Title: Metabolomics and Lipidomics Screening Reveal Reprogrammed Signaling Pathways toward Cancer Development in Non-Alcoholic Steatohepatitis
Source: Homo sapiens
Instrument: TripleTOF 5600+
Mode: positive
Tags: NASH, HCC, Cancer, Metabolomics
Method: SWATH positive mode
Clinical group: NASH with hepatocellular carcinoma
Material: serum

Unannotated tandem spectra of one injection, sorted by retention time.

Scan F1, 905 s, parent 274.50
57.0689	4
112.8955	2
121.0292	4
149.0233	100
150.0254	11
151.0260	2
179.1045	3
195.1009	6
201.0465	5
205.0853	6
209.1156	4
217.1150	3
237.1139	3
247.1677	3
256.3002	16
257.3057	2
259.1706	3
270.2785	4

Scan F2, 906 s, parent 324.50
85.0292	24
175.0990	18
209.1149	51
237.1137	41
255.1185	30
259.2047	17
265.2157	27
277.2124	38
287.2025	25
293.1970	32
295.2288	19
301.1456	18
311.1849	33
312.3216	100
313.3280	18
314.3415	85
315.3390	18
321.1439	21

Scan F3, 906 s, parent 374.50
105.0684	100
106.0713	11
121.0646	20
147.0627	12
149.0233	34
241.1760	12
259.1684	12
323.2301	10
351.1952	49
352.2026	12
353.2202	25
355.0716	18
356.2784	14
365.1754	17
367.1888	26
368.2782	16
369.1909	10
369.2892	11

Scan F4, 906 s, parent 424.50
105.0704	19
121.0658	17
267.1218	15
323.2750	20
341.2858	22
387.1822	41
388.1824	13
409.1620	61
409.2516	11
410.1674	13
411.1531	8
413.2512	8
414.3029	11
416.3181	100
417.3203	37
419.2323	16
421.2418	10
422.2498	10

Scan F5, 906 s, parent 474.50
221.0848	13
341.0167	31
413.3091	15
416.3148	16
445.1155	28
453.1617	25
454.2753	28
455.2726	42
456.2819	15
457.2166	14
458.3485	100
459.3489	32
461.2268	16
463.2726	18
464.2819	14
465.2844	14
466.2911	14
467.2820	26

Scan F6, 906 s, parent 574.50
174.8876	38
204.0838	38
359.2941	74
551.2365	84
553.2297	41
553.2927	38
555.2953	44
557.2996	61
559.3167	81
561.2453	33
563.3187	81
565.2590	38
565.3420	34
567.1664	91
569.2015	100
569.2986	50
571.2849	76
571.3265	49

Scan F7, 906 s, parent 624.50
299.1364	96
313.1519	74
355.0693	49
413.3242	29
443.1744	36
601.1609	35
601.3081	41
602.1620	36
607.3591	25
610.1839	84
611.1786	45
612.1740	43
612.3209	30
613.3189	66
615.3111	32
616.3195	100
617.3256	50
618.3208	32

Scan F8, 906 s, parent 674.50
309.3111	31
409.1583	23
429.0864	27
435.1289	32
465.1664	25
471.3322	23
480.1264	94
481.1328	100
482.1358	29
483.1342	26
651.2682	43
661.3700	26
664.2746	22
665.2761	31
668.2074	48
669.2181	45
669.2562	30
670.2275	24

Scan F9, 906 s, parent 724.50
701.3641	30
702.3412	35
703.3292	40
705.3414	37
706.2890	27
708.4125	46
709.3557	33
710.4265	40
711.2667	21
713.3717	39
714.3964	23
715.3626	20
716.3485	20
717.3446	100
718.3481	29
719.3472	44
721.3871	40
722.4098	31

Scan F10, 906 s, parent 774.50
184.0752	70
409.1623	100
410.1602	46
752.4826	38
754.4266	57
755.3621	42
756.3699	35
758.2471	38
758.5672	73
759.2152	34
760.3530	42
761.2554	67
763.4143	51
765.3776	54
766.4167	47
767.2934	36
770.4794	35
772.5399	57

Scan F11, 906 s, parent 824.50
120.0830	30
425.1395	100
426.1377	30
589.4187	34
801.4222	41
802.8401	29
803.3695	42
805.4088	31
807.3994	59
807.5574	31
811.4727	36
815.4597	45
816.4141	39
816.5538	30
816.6063	39
816.7688	38
818.4750	46
822.2999	36

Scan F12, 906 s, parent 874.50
120.0809	100
398.1892	54
416.2161	87
851.4443	52
853.4352	70
857.5009	49
857.9743	52
858.4490	50
859.2755	61
860.4843	59
860.5698	49
861.5809	58
865.1821	49
866.3972	51
868.0698	56
869.4406	61
870.4543	63
872.4529	48

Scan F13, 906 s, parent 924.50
120.0798	56
416.2101	100
702.3309	38
878.9432	28
889.4315	31
890.3008	38
904.3681	35
907.4780	35
908.2396	32
908.4683	32
909.2852	45
909.5051	32
910.1444	43
910.8900	41
913.4508	31
916.5288	36
921.9798	37
922.4694	40

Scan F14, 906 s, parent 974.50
120.0800	43
136.0739	38
416.2127	100
702.3301	48
815.3978	34
952.0066	33
954.4370	37
956.3863	33
959.3806	37
964.0351	44
965.0944	48
966.5413	38
967.3608	45
968.2749	38
968.3937	48
969.3856	35
969.5638	52
972.7091	41

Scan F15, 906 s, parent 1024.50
120.0809	39
248.1246	43
288.1574	47
398.2033	33
416.2126	100
702.3533	62
703.3558	39
998.6493	31
1004.9990	48
1006.9295	41
1009.5247	34
1010.0643	31
1014.1158	33
1014.3414	32
1014.5892	44
1017.9055	43
1019.4855	46
1020.5396	31

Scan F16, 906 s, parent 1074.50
248.1234	26
288.1553	30
416.2148	100
702.3489	42
1046.2020	26
1050.1445	41
1051.9875	24
1053.7030	31
1057.3502	28
1057.9475	23
1059.0808	23
1061.6840	34
1065.4271	26
1069.0104	27
1069.6128	41
1069.9628	29
1070.4086	30
1071.5422	28

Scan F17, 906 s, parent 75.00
50.0131	4
51.0244	2
53.0027	15
53.0393	4
56.0508	7
58.0666	10
59.0495	100
60.0502	12
60.0803	3
61.0338	16
67.9900	7
69.0444	22
70.0662	7
72.0820	7

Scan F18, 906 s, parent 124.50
55.0550	10
58.0654	51
59.0488	26
59.0726	21
65.0387	13
72.0808	23
73.0648	33
77.0382	10
89.0597	13
91.0543	7
106.0631	7
108.0785	8
114.0613	8
114.0908	8
118.0859	100
119.0893	21
121.0293	24
122.0933	9

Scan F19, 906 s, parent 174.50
91.0535	38
95.0830	16
105.0676	20
112.8919	21
135.0420	64
135.1003	42
141.0675	25
143.0731	21
149.0217	100
150.0230	20
151.1026	17
155.1396	19
158.1498	91
160.1123	21
162.1080	30
163.0380	35
170.0970	17
171.1446	22

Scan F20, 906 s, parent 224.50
81.0695	17
91.0527	18
93.0697	15
95.0859	13
121.0276	13
129.0694	22
141.0021	16
149.0226	100
158.0271	13
159.0651	21
165.0560	19
177.0523	22
177.1313	17
195.1059	20
205.1576	71
211.1677	13
219.1754	15
220.1843	30

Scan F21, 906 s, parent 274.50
57.0692	4
95.0845	4
119.0846	3
121.0286	4
133.0985	3
149.0232	100
150.0269	13
195.1035	8
201.0459	3
205.0861	6
209.1155	3
251.1943	3
252.1550	3
256.2998	18
257.3033	4
266.1730	3
269.1313	3
270.2789	3

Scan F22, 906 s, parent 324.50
95.0863	18
112.8962	20
133.1012	21
209.1185	53
237.1125	50
255.1187	17
265.2029	24
271.1700	17
277.2215	32
287.2034	33
293.2091	20
311.1859	30
312.3260	100
313.3330	25
314.3432	78
315.3417	28
317.1873	20
318.2858	23

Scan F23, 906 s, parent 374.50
105.0680	100
121.0633	20
149.0224	65
351.1897	54
353.1969	18
353.2477	16
354.2374	15
355.0694	15
355.2389	15
356.2791	17
357.2743	19
363.2442	14
365.1850	37
367.1805	26
368.2759	30
369.2056	17
369.2797	13
371.2258	18

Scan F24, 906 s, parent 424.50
105.0699	21
119.0840	8
121.0654	18
267.1238	14
323.2729	19
341.1974	10
341.2834	20
387.1800	36
388.1870	10
409.1633	57
410.1687	22
414.2968	15
415.2929	14
416.3149	100
417.2034	10
417.3195	32
419.2340	14
421.2065	14

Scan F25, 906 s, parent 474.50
341.0190	27
413.2981	15
416.3117	12
422.0378	16
429.0855	31
430.0945	11
445.1207	32
446.1210	17
453.1655	27
454.2687	26
455.1617	11
455.2748	32
456.2899	15
458.3465	100
459.3458	37
464.2906	11
467.2936	15
471.2797	12

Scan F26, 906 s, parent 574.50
204.0851	60
345.2807	43
359.2944	91
399.3261	45
551.2554	55
557.3094	100
559.3066	71
561.3243	51
563.2380	64
563.3196	66
564.3452	43
565.2824	65
567.1658	64
567.2874	53
568.1629	44
569.2074	58
570.3704	65
571.3536	61

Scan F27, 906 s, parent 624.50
299.1393	100
313.1547	71
355.0671	39
413.3225	31
441.1670	38
443.1729	30
601.3135	42
602.3243	29
607.3351	33
610.1797	90
611.1861	52
612.1764	51
613.2957	63
614.3303	33
615.2977	34
616.3224	94
617.3310	67
621.3821	29

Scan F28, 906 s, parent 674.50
309.3164	27
435.1319	30
467.3395	28
479.1229	24
480.1275	79
481.1338	100
482.1308	36
483.1457	26
651.3558	29
652.3669	33
654.3370	31
657.2922	26
657.3600	30
659.3205	29
664.3508	35
668.2158	31
669.2565	73
671.2419	29

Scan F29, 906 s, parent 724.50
409.1616	47
425.1296	50
426.1507	29
479.3345	38
703.3646	34
705.3546	61
708.4162	100
709.4352	46
710.4100	76
711.3858	34
712.4295	44
715.3301	43
717.3467	81
718.3571	40
719.3582	58
720.4364	37
721.3864	37
722.4226	48

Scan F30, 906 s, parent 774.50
184.0722	66
409.1632	53
755.3320	45
755.4228	70
756.4411	55
757.3876	63
758.2231	54
758.5679	100
759.2296	85
759.3616	79
759.5734	60
760.4025	48
761.3877	46
762.2199	54
763.2155	60
763.3953	63
768.5099	55
772.5477	69

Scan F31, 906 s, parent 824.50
120.0790	58
425.1362	100
803.2900	46
804.4086	39
806.5557	42
807.2637	42
808.3279	48
809.3843	42
811.0978	41
811.4010	42
816.3510	44
816.5495	71
818.4912	77
819.3939	48
819.4769	41
820.4994	85
821.1978	57
821.5024	48

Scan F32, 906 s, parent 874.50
120.0783	100
136.0731	57
159.0903	58
416.2101	83
815.4352	63
837.2977	64
846.4557	66
851.4338	64
852.4656	62
853.1313	82
856.5147	60
859.2800	95
859.9681	59
861.4819	67
861.6051	61
861.9627	77
863.4502	85
868.6429	89

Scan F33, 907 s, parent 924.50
120.0800	66
136.0761	62
416.2112	100
684.3420	62
702.3395	50
904.6258	70
905.5034	59
907.3850	64
909.3103	57
910.5908	62
911.4615	64
912.8503	56
918.3404	54
918.8579	54
920.1613	49
920.4669	49
922.0300	52
922.5150	67

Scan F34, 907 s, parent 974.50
120.0804	47
398.1949	33
416.2141	100
702.3361	58
703.3522	35
965.5149	43
965.7426	33
967.1907	36
967.3626	37
968.5419	34
969.5825	58
970.5988	45
971.1409	33
971.5651	35
971.9802	47
972.1121	52
972.2949	35
972.4963	39

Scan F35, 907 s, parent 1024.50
120.0790	38
248.1220	28
288.1561	41
398.1980	25
416.2113	100
702.3364	52
1001.3013	28
1003.5176	30
1006.6244	24
1006.9449	32
1007.8892	26
1008.5839	27
1008.9859	27
1012.5412	31
1012.8632	29
1016.3265	28
1020.5058	36
1022.5225	25

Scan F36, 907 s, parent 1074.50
120.0784	27
248.1241	35
288.1545	44
398.2013	29
416.2144	100
685.2236	38
702.3392	64
1050.1766	28
1052.2162	29
1052.6921	30
1053.5770	27
1056.4634	40
1059.2079	27
1060.7576	33
1062.2234	42
1065.3849	28
1067.3951	28
1071.5823	31

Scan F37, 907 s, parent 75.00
53.0021	13
53.0394	8
56.0517	5
58.0292	6
58.0608	4
59.0508	100
60.0501	7
60.0812	5
61.0311	19
63.9972	2
67.0538	8
69.0449	25
70.0655	7
72.0806	4
73.0675	5

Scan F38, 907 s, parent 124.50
58.0640	33
59.0481	25
59.0717	14
65.0368	14
72.0810	9
73.0634	22
79.0539	8
95.0558	7
107.0765	12
108.0805	13
114.0642	8
114.0893	7
117.1018	7
118.0844	100
119.0859	16
120.0810	8
121.0294	12
122.0918	8

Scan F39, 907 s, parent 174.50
84.9588	17
102.0904	26
112.8938	18
115.0564	23
117.0664	27
133.0670	18
135.0461	37
135.1039	21
149.0233	79
151.1115	24
157.0831	21
158.0942	29
158.1547	100
162.1082	29
163.0418	18
163.1185	17
170.0928	19
172.1701	35

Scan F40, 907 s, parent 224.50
77.0374	21
81.0688	20
91.0545	23
93.0694	28
149.0236	100
155.0743	19
159.0647	41
165.0548	27
177.0549	31
195.1016	22
203.1446	19
205.1585	66
207.1681	28
209.1553	21
214.0939	18
217.1088	18
219.1737	17
220.1820	43

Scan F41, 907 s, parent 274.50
57.0694	4
121.0274	3
133.0999	3
149.0228	100
150.0257	11
190.0702	2
195.1024	3
201.0481	5
205.0837	6
209.1166	3
256.2975	15
257.3035	4
259.1675	3
270.2804	2
271.1631	2

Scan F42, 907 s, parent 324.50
153.0718	24
157.0948	21
209.1161	45
237.1131	57
255.1180	28
277.2150	46
285.1974	20
287.2029	27
289.2106	29
293.2106	30
297.1248	34
311.1819	46
312.3228	100
314.3373	88
317.1116	22
317.1713	20
318.2773	22
320.3034	27

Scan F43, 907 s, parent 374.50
105.0689	100
106.0714	15
121.0640	15
129.0537	18
149.0237	56
259.1696	16
319.2348	15
351.1924	79
352.1959	27
353.2000	23
353.2476	16
354.2433	22
355.0688	15
357.2732	17
365.1640	19
367.1892	28
368.2819	38
369.2021	15

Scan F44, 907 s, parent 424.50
105.0693	29
121.0642	23
147.0682	10
267.1235	19
323.2717	30
341.2829	25
381.2804	12
384.0786	12
387.1767	50
388.1800	11
409.1631	85
410.1670	27
411.1643	12
413.2546	11
414.3036	13
416.3158	100
417.3154	32
419.2425	12

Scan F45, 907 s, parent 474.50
341.0179	38
413.3062	18
416.3130	19
422.0333	16
429.0932	25
445.1154	38
453.1668	31
454.2717	29
455.2655	53
456.2786	22
457.2588	17
458.3495	100
459.2102	20
459.3499	33
461.2464	17
465.2779	20
468.2840	16
469.2740	31

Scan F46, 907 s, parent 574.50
359.2929	34
551.2736	58
553.2668	40
554.3088	34
555.2958	62
557.3135	97
559.3036	78
560.3026	33
561.3165	48
562.3370	43
563.2318	34
563.3238	49
567.1619	85
567.3633	32
568.1630	38
569.1993	100
569.3143	38
571.3426	39

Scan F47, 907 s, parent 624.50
299.1375	92
313.1520	52
355.0695	44
413.3221	32
443.1784	39
601.1633	36
601.3129	36
603.2477	30
607.3389	34
610.1810	79
611.1883	51
611.3242	40
612.1792	31
613.2972	73
614.3129	30
615.3063	61
616.3265	100
617.3196	54

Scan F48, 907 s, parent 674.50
429.0862	35
435.1321	24
465.1683	17
479.1219	23
480.1276	58
481.1355	100
482.1459	27
483.1347	24
485.3460	18
651.2354	23
653.2155	18
657.2474	23
657.3483	30
660.3645	30
661.2731	20
661.3863	22
663.3553	17
669.2543	51

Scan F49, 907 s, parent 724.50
497.3531	37
515.3519	33
553.3232	42
701.2381	39
701.3761	65
703.3232	34
703.3791	32
704.3586	36
708.3412	32
708.4279	77
710.4426	83
715.3392	53
717.3455	100
718.3563	33
719.3507	52
720.4044	47
721.3584	38
722.4330	56

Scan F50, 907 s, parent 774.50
184.0732	74
409.1641	100
750.4240	42
753.4076	51
754.4667	51
755.3848	65
757.3643	74
758.3714	40
758.5793	96
759.2225	42
759.5775	51
760.4536	40
761.4047	48
763.4440	45
765.2209	40
767.4274	50
771.3165	42
772.5544	47

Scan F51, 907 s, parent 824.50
120.0786	58
425.1309	100
589.4086	49
800.4836	53
801.3739	50
803.4453	75
804.2941	55
805.1332	52
805.4181	55
806.5539	57
812.4255	72
815.3257	47
817.5831	79
818.4020	45
818.4828	69
820.4757	56
821.5566	52
822.4389	48

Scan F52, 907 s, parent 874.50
120.0790	92
136.0748	53
398.1870	45
416.2132	100
702.3455	78
854.3905	84
857.5515	72
859.2937	45
860.2838	47
860.5848	79
860.8260	50
861.4244	61
862.5414	50
865.3141	50
868.5077	49
869.2162	49
870.5477	50
872.7178	57

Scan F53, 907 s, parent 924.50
120.0792	80
136.0744	46
248.1265	44
416.2116	100
702.3408	71
901.5004	46
904.4326	52
904.6193	54
905.6274	50
907.3641	43
908.4946	43
909.4350	45
909.7371	53
910.5399	46
914.4834	48
918.9834	56
921.5278	50
922.5051	56

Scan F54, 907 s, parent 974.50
120.0821	31
136.0767	26
288.1521	27
416.2108	100
702.3389	52
703.3708	28
943.4901	33
949.1753	26
951.5162	28
961.5245	29
963.3993	25
965.4225	27
967.3909	26
969.3433	29
969.5858	32
970.0585	27
970.5701	32
972.3071	28

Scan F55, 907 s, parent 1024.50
120.0830	33
248.1257	28
288.1525	37
416.2150	100
645.3161	29
684.3474	25
702.3478	48
999.0676	25
1006.1155	26
1007.0618	26
1007.6882	39
1013.0140	29
1017.2007	25
1017.7834	25
1019.3446	29
1019.5551	26
1020.3453	25
1020.7332	32

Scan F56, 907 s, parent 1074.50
120.0796	27
248.1195	32
416.2095	100
417.2180	34
556.2798	28
685.2302	32
702.3391	72
798.4101	31
816.3976	42
1056.6510	27
1062.6897	41
1064.2036	27
1064.2878	27
1066.3031	28
1067.0059	36
1068.4971	31
1070.3069	30
1072.6044	33

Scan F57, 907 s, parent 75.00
50.0141	3
53.0011	32
53.0377	11
54.0045	5
57.0552	3
59.0487	100
60.0460	5
60.0784	10
61.0369	13
67.0549	3
69.0442	21
70.0643	6
72.0787	5
73.0655	4

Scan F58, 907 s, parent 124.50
58.0639	58
59.0482	35
59.0706	28
65.0366	37
72.0790	42
73.0649	15
77.0370	12
91.0537	17
93.0301	11
108.0790	17
109.0060	13
109.0649	8
118.0861	100
119.0859	19
120.0790	9
121.0275	34
121.0908	11
122.0949	11

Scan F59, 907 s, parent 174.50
73.0650	24
84.9606	47
91.0544	29
102.0907	26
105.0708	28
112.8958	26
121.0312	24
132.0766	23
135.0455	45
135.0993	34
143.0777	41
149.0242	100
153.1305	33
158.0966	53
158.1543	98
162.1156	42
170.1021	40
171.1031	34

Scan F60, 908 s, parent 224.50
55.0543	14
77.0389	21
91.0555	17
93.0714	16
95.0838	16
109.1002	14
129.0698	16
133.1003	16
141.0011	15
149.0237	100
159.0669	17
165.0546	15
205.1590	49
206.1623	15
207.1690	24
209.1558	14
217.1074	13
220.1835	18
